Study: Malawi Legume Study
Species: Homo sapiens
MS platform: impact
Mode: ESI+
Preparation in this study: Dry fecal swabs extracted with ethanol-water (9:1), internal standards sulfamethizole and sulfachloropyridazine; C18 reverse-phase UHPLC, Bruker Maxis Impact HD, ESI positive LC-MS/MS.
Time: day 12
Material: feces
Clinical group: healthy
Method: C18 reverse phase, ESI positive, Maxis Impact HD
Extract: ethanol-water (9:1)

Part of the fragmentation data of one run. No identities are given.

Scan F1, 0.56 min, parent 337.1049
-----
84.077 | 72
110.068 | 52
128.106 | 60
129.101 | 75
132.069 | 57
181.089 | 55
185.008 | 60
187.047 | 52
237.084 | 60
240.979 | 60
246.152 | 57
263.007 | 55
271.118 | 60
278.030 | 85
301.137 | 52
315.042 | 52
335.197 | 65
337.105 | 1000
-----

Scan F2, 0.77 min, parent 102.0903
-----
88.025 | 233
102.091 | 1000
-----

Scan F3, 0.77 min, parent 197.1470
-----
95.060 | 340
105.042 | 112
112.085 | 1000
113.088 | 141
115.951 | 112
125.066 | 145
132.984 | 216
139.089 | 133
150.056 | 75
152.065 | 133
152.951 | 108
154.962 | 108
168.927 | 108
172.954 | 87
173.980 | 79
178.134 | 199
188.054 | 108
197.147 | 394
-----

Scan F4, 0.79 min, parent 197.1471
-----
81.069 | 188
95.059 | 879
96.060 | 166
106.061 | 171
110.120 | 221
112.086 | 1000
113.081 | 116
128.951 | 133
134.014 | 221
140.069 | 116
150.056 | 149
154.956 | 138
156.956 | 116
174.979 | 160
177.993 | 127
178.114 | 315
187.074 | 127
197.147 | 669
-----

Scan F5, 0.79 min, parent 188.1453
-----
86.074 | 67
86.095 | 231
97.962 | 55
114.093 | 221
117.956 | 53
118.965 | 53
120.984 | 83
124.075 | 55
125.964 | 53
128.106 | 772
134.035 | 65
145.133 | 1000
146.142 | 99
147.964 | 51
149.009 | 51
169.134 | 185
176.037 | 51
181.954 | 116
-----

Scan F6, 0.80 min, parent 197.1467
-----
85.064 | 124
93.072 | 88
95.059 | 489
96.058 | 134
112.086 | 1000
132.035 | 138
136.935 | 97
148.035 | 124
151.084 | 124
152.069 | 166
158.969 | 88
174.974 | 97
174.998 | 221
175.050 | 134
178.135 | 304
180.064 | 88
186.109 | 129
197.144 | 539
-----

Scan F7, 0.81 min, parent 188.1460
-----
81.067 | 38
83.087 | 33
86.096 | 523
87.104 | 48
125.026 | 32
127.073 | 39
128.107 | 372
129.112 | 38
145.133 | 1000
146.136 | 126
159.031 | 39
162.010 | 36
166.966 | 51
169.131 | 33
170.056 | 103
181.948 | 99
185.004 | 54
188.144 | 233
-----

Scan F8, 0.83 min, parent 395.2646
-----
98.975 | 51
121.064 | 40
123.055 | 55
148.074 | 47
163.026 | 42
179.038 | 108
209.126 | 1000
210.129 | 189
238.077 | 83
239.072 | 62
285.186 | 42
299.100 | 40
314.918 | 44
316.063 | 42
328.969 | 53
331.974 | 64
336.058 | 47
376.128 | 110
-----

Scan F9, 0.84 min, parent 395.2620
-----
119.091 | 73
127.038 | 70
143.945 | 56
150.053 | 67
169.052 | 84
182.042 | 222
189.024 | 104
196.048 | 56
209.045 | 87
209.124 | 1000
210.127 | 129
278.993 | 101
287.193 | 70
298.082 | 62
313.071 | 73
316.101 | 93
351.010 | 126
376.207 | 70
-----

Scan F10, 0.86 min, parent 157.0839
-----
78.992 | 68
95.049 | 71
97.003 | 58
97.065 | 85
106.989 | 296
116.965 | 109
125.001 | 82
130.061 | 78
133.031 | 58
133.973 | 95
135.031 | 54
142.986 | 95
144.964 | 82
146.020 | 126
146.964 | 88
150.968 | 92
155.066 | 109
157.086 | 1000
-----

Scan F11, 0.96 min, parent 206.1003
-----
118.064 | 145
132.080 | 52
143.072 | 53
144.080 | 67
146.060 | 302
170.059 | 40
188.070 | 1000
189.073 | 104
-----

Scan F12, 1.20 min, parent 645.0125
-----
134.998 | 388
301.024 | 761
303.065 | 313
320.081 | 313
335.942 | 388
349.024 | 328
349.058 | 463
361.340 | 343
379.004 | 418
464.901 | 612
470.566 | 418
478.954 | 537
484.284 | 313
493.000 | 358
508.425 | 448
540.266 | 328
540.983 | 463
645.015 | 1000
-----

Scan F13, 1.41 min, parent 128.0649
-----
84.959 | 750
86.096 | 1000
93.002 | 875
109.025 | 781
110.060 | 843
-----

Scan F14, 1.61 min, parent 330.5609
-----
144.045 | 84
149.062 | 163
162.054 | 1000
163.056 | 152
190.050 | 279
192.029 | 74
202.019 | 140
208.062 | 478
209.060 | 90
210.042 | 138
220.029 | 84
236.025 | 82
238.038 | 246
254.029 | 187
256.052 | 109
264.020 | 138
282.027 | 647
300.041 | 149
-----

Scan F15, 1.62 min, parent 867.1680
-----
163.048 | 48
218.010 | 39
246.013 | 80
247.006 | 62
254.038 | 45
264.020 | 246
265.020 | 41
282.028 | 667
283.033 | 39
300.038 | 78
453.060 | 1000
454.067 | 232
471.070 | 636
472.068 | 118
660.117 | 283
661.115 | 243
662.112 | 69
741.016 | 48
-----

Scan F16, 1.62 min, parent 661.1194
-----
162.054 | 133
202.020 | 128
208.058 | 205
220.028 | 97
228.053 | 86
246.009 | 130
252.025 | 78
256.049 | 150
264.020 | 400
282.029 | 791
283.031 | 81
453.062 | 1000
454.065 | 238
455.059 | 108
471.067 | 382
472.079 | 97
509.013 | 114
513.034 | 73
-----

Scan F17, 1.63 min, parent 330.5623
-----
116.049 | 102
134.058 | 101
144.043 | 95
149.059 | 182
150.063 | 80
162.054 | 1000
163.053 | 80
190.047 | 571
202.018 | 231
208.060 | 392
210.044 | 68
220.027 | 234
238.037 | 165
254.034 | 102
256.048 | 184
264.020 | 215
282.028 | 865
300.038 | 92
-----

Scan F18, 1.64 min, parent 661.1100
-----
162.056 | 81
202.007 | 66
203.021 | 63
208.061 | 280
210.044 | 65
238.043 | 74
252.021 | 70
254.034 | 68
256.049 | 109
264.018 | 139
273.018 | 76
282.025 | 546
359.044 | 98
453.061 | 1000
454.068 | 201
455.059 | 73
471.068 | 225
472.070 | 91
-----

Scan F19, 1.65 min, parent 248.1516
-----
107.047 | 128
129.140 | 112
136.074 | 112
155.116 | 178
162.056 | 928
163.057 | 188
189.004 | 106
190.014 | 125
192.040 | 119
208.062 | 134
210.041 | 162
228.051 | 128
229.202 | 400
236.039 | 1000
237.048 | 169
238.039 | 275
239.106 | 284
240.110 | 141
-----

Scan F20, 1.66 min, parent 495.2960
-----
129.138 | 85
145.055 | 42
147.048 | 32
155.120 | 213
211.042 | 30
229.213 | 50
265.090 | 58
280.000 | 37
282.025 | 35
294.994 | 42
417.727 | 37
421.056 | 30
421.214 | 34
444.447 | 32
449.043 | 30
466.274 | 103
493.282 | 59
495.295 | 1000
-----

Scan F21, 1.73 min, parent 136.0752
-----
105.033 | 203
126.040 | 44
131.972 | 49
136.074 | 1000
-----

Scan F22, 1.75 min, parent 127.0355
-----
81.997 | 75
82.065 | 66
84.044 | 111
84.959 | 765
85.028 | 94
97.989 | 50
102.968 | 58
103.975 | 61
112.968 | 86
113.021 | 91
120.981 | 55
122.973 | 66
127.038 | 1000
-----

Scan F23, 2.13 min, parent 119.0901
-----
96.995 | 252
101.060 | 163
119.087 | 1000
-----

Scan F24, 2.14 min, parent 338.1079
-----
86.098 | 117
157.102 | 158
160.029 | 122
165.991 | 122
174.055 | 133
184.038 | 168
185.062 | 122
202.106 | 178
229.038 | 143
241.954 | 153
261.932 | 148
266.092 | 168
278.155 | 122
282.038 | 117
316.020 | 138
320.660 | 158
333.209 | 117
338.107 | 1000
-----

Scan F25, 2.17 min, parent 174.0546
-----
98.997 | 42
112.119 | 56
122.017 | 49
127.049 | 40
128.047 | 40
129.055 | 47
130.037 | 62
132.004 | 196
133.007 | 62
144.955 | 62
146.060 | 1000
149.938 | 47
150.013 | 339
150.940 | 49
163.035 | 45
-----

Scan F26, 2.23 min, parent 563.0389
-----
156.011 | 39
271.036 | 67
293.013 | 1000
294.014 | 162
295.008 | 107
311.020 | 53
-----

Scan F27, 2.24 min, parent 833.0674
-----
293.014 | 1000
294.016 | 105
295.009 | 49
563.041 | 112
564.038 | 35
565.035 | 34
-----

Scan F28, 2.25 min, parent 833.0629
-----
293.013 | 1000
294.015 | 189
295.008 | 63
563.038 | 178
564.047 | 45
-----

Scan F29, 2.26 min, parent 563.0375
-----
256.057 | 49
271.031 | 72
290.016 | 67
292.007 | 53
293.013 | 1000
293.100 | 49
294.016 | 112
295.017 | 155
300.004 | 49
300.836 | 67
303.092 | 56
305.102 | 61
308.955 | 67
334.030 | 54
345.048 | 66
393.723 | 79
405.260 | 59
431.922 | 53
-----

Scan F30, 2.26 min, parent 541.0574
-----
96.010 | 59
108.046 | 65
122.065 | 84
140.076 | 61
156.009 | 253
158.000 | 59
189.013 | 101
243.086 | 80
271.033 | 1000
272.003 | 70
272.033 | 253
273.042 | 72
335.994 | 61
367.195 | 68
377.141 | 97
427.177 | 57
438.947 | 84
440.038 | 59
-----

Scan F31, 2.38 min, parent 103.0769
-----
75.043 | 264
83.051 | 33
84.965 | 37
97.029 | 43
103.075 | 1000
-----

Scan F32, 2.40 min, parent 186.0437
-----
107.046 | 119
115.999 | 60
121.065 | 1000
122.066 | 88
134.013 | 60
136.955 | 57
140.993 | 60
144.990 | 65
147.984 | 47
149.061 | 578
150.063 | 109
161.962 | 47
163.004 | 111
177.055 | 70
179.947 | 65
181.014 | 52
183.053 | 62
186.042 | 137
-----

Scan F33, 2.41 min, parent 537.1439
-----
132.105 | 53
161.029 | 52
187.007 | 60
205.017 | 381
206.022 | 52
223.028 | 826
241.037 | 1000
242.043 | 45
259.045 | 188
286.075 | 53
324.011 | 54
371.078 | 536
372.084 | 109
373.083 | 56
389.090 | 814
390.093 | 104
391.092 | 80
535.098 | 50
-----

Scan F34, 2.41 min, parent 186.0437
-----
121.033 | 186
121.066 | 961
122.068 | 431
126.050 | 265
128.950 | 206
130.050 | 235
132.996 | 225
139.072 | 216
149.059 | 1000
150.064 | 206
157.977 | 225
160.096 | 255
163.938 | 274
167.074 | 284
175.057 | 206
177.039 | 186
181.120 | 206
182.033 | 265
-----

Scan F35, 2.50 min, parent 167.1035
-----
84.960 | 364
102.967 | 48
120.083 | 53
125.964 | 41
125.982 | 98
126.052 | 77
137.008 | 62
140.017 | 53
141.027 | 93
143.994 | 256
149.061 | 69
151.011 | 72
152.040 | 77
162.000 | 79
167.104 | 1000
-----

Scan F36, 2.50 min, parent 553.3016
-----
100.073 | 67
220.088 | 72
225.160 | 96
241.085 | 72
278.060 | 81
285.078 | 69
328.149 | 89
338.057 | 96
339.116 | 79
350.105 | 77
372.134 | 72
372.870 | 109
402.313 | 96
405.033 | 67
532.315 | 69
544.632 | 91
551.310 | 81
553.303 | 1000
-----

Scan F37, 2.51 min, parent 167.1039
-----
82.026 | 31
84.958 | 408
93.064 | 36
98.968 | 30
102.970 | 240
124.085 | 87
125.988 | 27
138.999 | 43
143.998 | 70
144.962 | 42
149.028 | 29
151.006 | 38
158.003 | 29
160.993 | 36
162.006 | 36
167.102 | 1000
-----

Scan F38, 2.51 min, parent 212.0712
-----
79.058 | 73
84.962 | 98
114.090 | 54
135.114 | 126
143.998 | 79
177.127 | 69
180.097 | 88
186.960 | 66
188.090 | 63
190.050 | 145
190.961 | 50
195.145 | 123
201.063 | 101
204.034 | 98
212.073 | 1000
-----

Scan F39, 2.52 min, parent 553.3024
-----
100.077 | 150
171.150 | 140
279.135 | 86
310.183 | 83
346.912 | 100
349.981 | 100
351.706 | 103
372.802 | 103
377.154 | 90
386.865 | 93
432.951 | 90
437.212 | 106
450.713 | 93
452.166 | 103
457.660 | 90
490.244 | 106
550.319 | 103
553.302 | 1000
-----

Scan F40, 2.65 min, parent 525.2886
-----
174.997 | 108
189.015 | 172
236.104 | 101
269.943 | 115
283.921 | 118
311.134 | 189
315.160 | 139
316.952 | 118
331.167 | 135
337.109 | 108
405.908 | 118
408.996 | 98
421.982 | 112
469.704 | 122
476.053 | 105
492.473 | 132
516.690 | 105
525.289 | 1000
-----

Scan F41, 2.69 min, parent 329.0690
-----
125.095 | 122
137.058 | 81
149.057 | 564
160.043 | 103
165.088 | 100
187.029 | 134
210.140 | 84
229.034 | 187
230.044 | 193
242.975 | 87
257.850 | 90
259.979 | 106
307.021 | 84
310.150 | 93
319.138 | 97
327.032 | 115
327.119 | 137
329.068 | 1000
-----

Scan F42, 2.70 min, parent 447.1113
-----
112.991 | 107
190.061 | 137
209.110 | 87
225.999 | 90
228.954 | 97
244.158 | 97
267.018 | 100
311.062 | 113
317.142 | 90
317.688 | 117
329.067 | 1000
329.214 | 100
330.074 | 190
337.144 | 100
368.100 | 87
423.037 | 90
444.716 | 103
445.183 | 103
-----

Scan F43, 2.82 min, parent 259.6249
-----
87.101 | 78
124.074 | 78
126.089 | 118
164.072 | 196
166.075 | 107
186.102 | 151
197.083 | 1000
198.063 | 76
198.085 | 96
211.111 | 67
212.145 | 100
215.018 | 67
216.216 | 94
219.115 | 94
229.102 | 87
230.096 | 327
231.109 | 73
258.092 | 134
-----

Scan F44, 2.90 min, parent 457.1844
-----
97.065 | 72
136.078 | 65
149.052 | 65
164.071 | 232
172.086 | 70
187.070 | 68
199.029 | 67
249.053 | 61
271.084 | 112
272.087 | 67
314.089 | 61
332.098 | 1000
333.104 | 243
345.123 | 72
351.066 | 67
369.109 | 70
377.669 | 61
455.249 | 76
-----

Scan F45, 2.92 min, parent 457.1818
-----
132.107 | 61
136.072 | 73
137.087 | 45
140.066 | 45
164.074 | 100
172.086 | 70
215.137 | 45
228.077 | 85
272.081 | 59
314.091 | 98
326.098 | 45
332.097 | 1000
333.096 | 224
333.140 | 59
352.695 | 45
433.088 | 70
439.284 | 44
457.178 | 182
-----

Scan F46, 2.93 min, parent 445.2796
-----
101.071 | 65
113.093 | 68
126.088 | 53
130.068 | 57
164.077 | 57
207.113 | 70
276.201 | 53
320.196 | 89
321.205 | 264
322.206 | 155
337.201 | 81
349.671 | 83
353.006 | 76
356.185 | 59
410.911 | 72
429.653 | 61
443.249 | 78
445.282 | 1000
-----

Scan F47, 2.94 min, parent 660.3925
-----
130.086 | 87
187.143 | 99
228.134 | 120
298.180 | 155
299.214 | 108
325.234 | 89
373.211 | 137
386.211 | 99
402.222 | 83
412.222 | 149
430.224 | 85
476.104 | 89
490.252 | 79
493.269 | 75
512.283 | 77
529.303 | 205
531.293 | 93
660.391 | 1000
-----

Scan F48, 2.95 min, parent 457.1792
-----
116.061 | 52
136.075 | 47
164.071 | 177
174.207 | 58
187.948 | 47
213.118 | 53
215.097 | 65
228.077 | 89
294.001 | 46
299.201 | 49
301.144 | 46
307.213 | 58
314.085 | 91
315.086 | 59
332.055 | 52
332.098 | 1000
333.099 | 305
457.180 | 83
-----

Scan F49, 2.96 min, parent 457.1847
-----
136.074 | 96
140.014 | 64
164.069 | 138
210.096 | 60
224.977 | 72
263.079 | 80
271.087 | 81
272.049 | 54
272.095 | 91
306.035 | 54
314.085 | 98
332.096 | 1000
333.101 | 191
339.089 | 75
341.186 | 60
380.404 | 57
395.199 | 54
421.888 | 57
-----

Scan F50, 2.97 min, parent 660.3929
-----
171.112 | 46
175.107 | 69
185.091 | 66
203.101 | 55
227.174 | 47
228.131 | 69
299.214 | 69
329.095 | 45
377.996 | 46
447.942 | 43
461.982 | 42
503.050 | 42
511.286 | 49
529.308 | 122
530.293 | 62
531.304 | 47
565.058 | 53
660.397 | 1000
-----

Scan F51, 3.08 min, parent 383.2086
-----
126.088 | 99
156.142 | 96
166.083 | 90
171.087 | 127
183.087 | 137
186.098 | 106
195.185 | 102
209.069 | 99
223.119 | 140
232.983 | 99
259.130 | 1000
260.124 | 546
261.126 | 180
311.673 | 130
314.222 | 127
322.131 | 96
381.127 | 165
383.206 | 643
-----

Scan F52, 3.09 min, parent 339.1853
-----
95.087 | 86
119.083 | 60
136.078 | 106
160.997 | 58
164.072 | 246
167.081 | 56
182.082 | 234
183.119 | 52
242.136 | 58
259.125 | 63
283.059 | 54
285.124 | 69
300.029 | 81
304.139 | 71
316.676 | 58
335.092 | 67
337.104 | 1000
337.282 | 58
-----

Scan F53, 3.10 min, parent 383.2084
-----
89.054 | 156
124.076 | 153
152.112 | 110
155.081 | 162
183.090 | 113
196.024 | 177
199.110 | 119
230.028 | 147
243.985 | 104
259.131 | 618
260.126 | 1000
261.136 | 306
313.209 | 119
315.122 | 101
336.944 | 128
367.088 | 183
381.190 | 113
383.210 | 896
-----

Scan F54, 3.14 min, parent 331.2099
-----
105.032 | 176
125.082 | 94
131.087 | 82
149.062 | 255
162.043 | 97
170.067 | 122
176.073 | 88
181.068 | 122
185.122 | 82
210.104 | 112
237.934 | 76
272.164 | 146
273.052 | 73
275.002 | 100
275.075 | 82
320.010 | 82
329.191 | 264
331.209 | 1000
-----

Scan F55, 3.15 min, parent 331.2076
-----
88.002 | 27
107.049 | 27
126.086 | 36
129.105 | 39
130.067 | 35
149.060 | 94
166.034 | 39
194.922 | 32
209.095 | 29
212.129 | 29
267.081 | 28
283.119 | 29
287.147 | 28
295.156 | 29
319.189 | 27
329.157 | 56
329.198 | 102
331.209 | 1000
-----

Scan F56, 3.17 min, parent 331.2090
-----
98.975 | 64
105.039 | 43
119.086 | 48
131.051 | 48
144.131 | 50
152.043 | 47
169.108 | 48
197.158 | 43
201.103 | 40
203.077 | 37
209.107 | 50
247.042 | 47
257.028 | 39
272.896 | 42
275.060 | 46
329.154 | 43
329.191 | 116
331.209 | 1000
-----

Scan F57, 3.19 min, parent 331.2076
-----
99.985 | 45
149.059 | 122
154.049 | 49
164.078 | 61
176.081 | 47
184.026 | 45
191.179 | 45
208.097 | 50
247.138 | 52
260.067 | 54
277.218 | 57
300.161 | 59
311.662 | 54
324.130 | 61
328.007 | 45
329.137 | 94
329.190 | 177
331.209 | 1000
-----

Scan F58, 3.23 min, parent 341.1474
-----
95.084 | 490
136.073 | 549
140.999 | 451
143.001 | 941
155.110 | 568
160.026 | 510
182.994 | 686
187.931 | 647
191.037 | 510
202.136 | 549
208.031 | 706
217.070 | 1000
269.889 | 529
278.160 | 490
287.151 | 588
305.198 | 471
318.071 | 784
331.203 | 627
-----

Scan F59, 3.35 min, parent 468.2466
-----
99.985 | 93
110.069 | 104
197.106 | 96
211.121 | 264
265.136 | 96
269.130 | 136
273.149 | 110
283.140 | 125
328.106 | 116
343.130 | 122
343.174 | 336
344.173 | 1000
345.163 | 119
345.181 | 110
346.191 | 90
409.455 | 122
431.242 | 96
468.250 | 548
-----

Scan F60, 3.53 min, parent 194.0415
-----
107.084 | 118
109.066 | 134
114.952 | 170
120.023 | 149
125.967 | 144
131.024 | 165
135.031 | 113
135.046 | 227
143.159 | 170
159.042 | 237
164.030 | 407
165.038 | 165
173.036 | 891
177.003 | 118
182.044 | 484
183.071 | 186
185.036 | 206
194.042 | 1000
-----

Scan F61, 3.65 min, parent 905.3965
-----
132.056 | 55
238.085 | 55
277.037 | 57
389.120 | 57
419.080 | 55
465.202 | 123
556.950 | 72
566.973 | 70
568.537 | 52
585.525 | 54
592.276 | 81
630.772 | 52
669.995 | 84
712.287 | 63
861.311 | 54
890.396 | 84
897.440 | 55
905.394 | 1000
-----

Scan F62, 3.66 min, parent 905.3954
-----
75.025 | 25
259.024 | 34
519.138 | 27
537.208 | 44
546.229 | 26
554.944 | 32
597.227 | 74
611.231 | 32
639.213 | 26
677.483 | 26
694.503 | 33
745.730 | 27
765.149 | 31
767.320 | 66
826.653 | 26
844.358 | 26
875.333 | 26
905.402 | 1000
-----

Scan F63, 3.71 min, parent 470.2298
-----
156.080 | 172
188.073 | 128
190.070 | 124
202.088 | 114
208.043 | 114
258.132 | 114
299.073 | 135
318.160 | 114
324.137 | 117
345.145 | 1000
346.148 | 472
395.153 | 117
402.281 | 121
423.063 | 114
459.486 | 117
468.257 | 138
468.303 | 462
470.226 | 131
-----

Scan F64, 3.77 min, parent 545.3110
-----
126.055 | 259
161.137 | 294
297.161 | 671
298.167 | 420
299.162 | 350
392.202 | 336
398.292 | 301
404.063 | 252
406.219 | 343
416.113 | 273
421.237 | 623
457.050 | 245
461.563 | 329
463.386 | 301
474.331 | 301
492.334 | 322
543.295 | 776
545.313 | 1000
-----

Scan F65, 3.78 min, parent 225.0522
-----
79.009 | 89
83.022 | 80
121.979 | 70
123.091 | 70
127.968 | 77
144.111 | 109
159.951 | 67
163.064 | 77
166.965 | 77
177.953 | 80
180.051 | 67
181.017 | 109
183.021 | 102
185.098 | 80
198.137 | 112
201.946 | 115
203.098 | 96
225.052 | 1000
-----

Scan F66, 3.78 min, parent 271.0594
-----
93.068 | 436
102.969 | 527
139.007 | 600
149.026 | 655
150.028 | 436
153.015 | 491
162.114 | 582
172.081 | 527
191.127 | 418
196.093 | 436
215.012 | 436
222.109 | 436
228.029 | 618
240.121 | 1000
242.057 | 436
247.026 | 527
253.052 | 546
261.094 | 582
-----

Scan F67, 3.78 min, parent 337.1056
-----
120.078 | 46
125.081 | 68
172.134 | 40
174.055 | 41
191.959 | 53
258.949 | 44
259.941 | 43
262.101 | 46
278.168 | 43
290.908 | 44
316.065 | 49
324.143 | 100
325.132 | 41
326.161 | 79
329.164 | 51
334.168 | 72
335.219 | 84
337.104 | 1000
-----

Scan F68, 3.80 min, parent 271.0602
-----
97.991 | 64
109.061 | 70
121.103 | 108
145.032 | 64
156.998 | 99
170.102 | 67
172.969 | 99
204.974 | 70
205.904 | 90
209.124 | 70
214.064 | 67
215.065 | 149
231.118 | 76
241.108 | 102
243.953 | 99
247.009 | 79
254.239 | 70
271.063 | 1000
-----

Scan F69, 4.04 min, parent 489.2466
-----
119.085 | 104
123.091 | 134
126.092 | 231
159.121 | 166
161.139 | 111
164.066 | 111
186.137 | 121
215.182 | 111
227.172 | 94
239.181 | 137
267.101 | 98
293.096 | 124
355.259 | 847
356.271 | 117
365.089 | 104
373.272 | 1000
374.273 | 150
487.199 | 238
-----

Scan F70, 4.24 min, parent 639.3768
-----
126.089 | 88
166.083 | 147
177.056 | 117
180.103 | 275
206.116 | 117
211.107 | 88
222.112 | 1000
224.128 | 277
303.160 | 88
345.183 | 104
347.195 | 664
348.203 | 179
349.210 | 168
350.208 | 128
373.163 | 115
387.144 | 88
471.270 | 120
609.151 | 99
-----

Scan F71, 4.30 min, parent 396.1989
-----
107.049 | 166
169.099 | 87
185.135 | 101
198.950 | 110
200.096 | 104
226.115 | 104
226.128 | 104
228.125 | 85
229.132 | 344
243.150 | 90
267.089 | 99
272.080 | 85
289.156 | 1000
290.156 | 203
291.158 | 200
307.098 | 101
379.303 | 127
394.196 | 194
-----

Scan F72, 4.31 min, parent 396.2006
-----
107.033 | 57
107.047 | 59
137.139 | 52
142.967 | 45
166.087 | 53
188.107 | 59
229.135 | 310
230.135 | 127
243.162 | 50
267.050 | 46
271.760 | 64
289.155 | 1000
290.160 | 151
293.094 | 55
293.155 | 53
365.405 | 59
381.320 | 69
396.201 | 346
-----

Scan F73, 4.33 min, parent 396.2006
-----
107.048 | 174
134.055 | 35
152.063 | 38
181.093 | 32
184.076 | 42
212.101 | 37
216.122 | 37
217.132 | 38
229.134 | 207
230.136 | 63
261.165 | 32
271.150 | 36
288.149 | 34
289.156 | 1000
290.159 | 203
291.154 | 57
338.176 | 33
396.202 | 300
-----

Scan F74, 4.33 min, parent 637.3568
-----
86.096 | 150
164.106 | 147
180.100 | 368
206.117 | 132
222.114 | 1000
301.152 | 118
344.167 | 126
345.190 | 87
346.178 | 134
347.196 | 542
348.198 | 281
377.023 | 89
473.292 | 87
494.375 | 100
525.190 | 89
561.744 | 103
591.044 | 89
635.330 | 89
-----
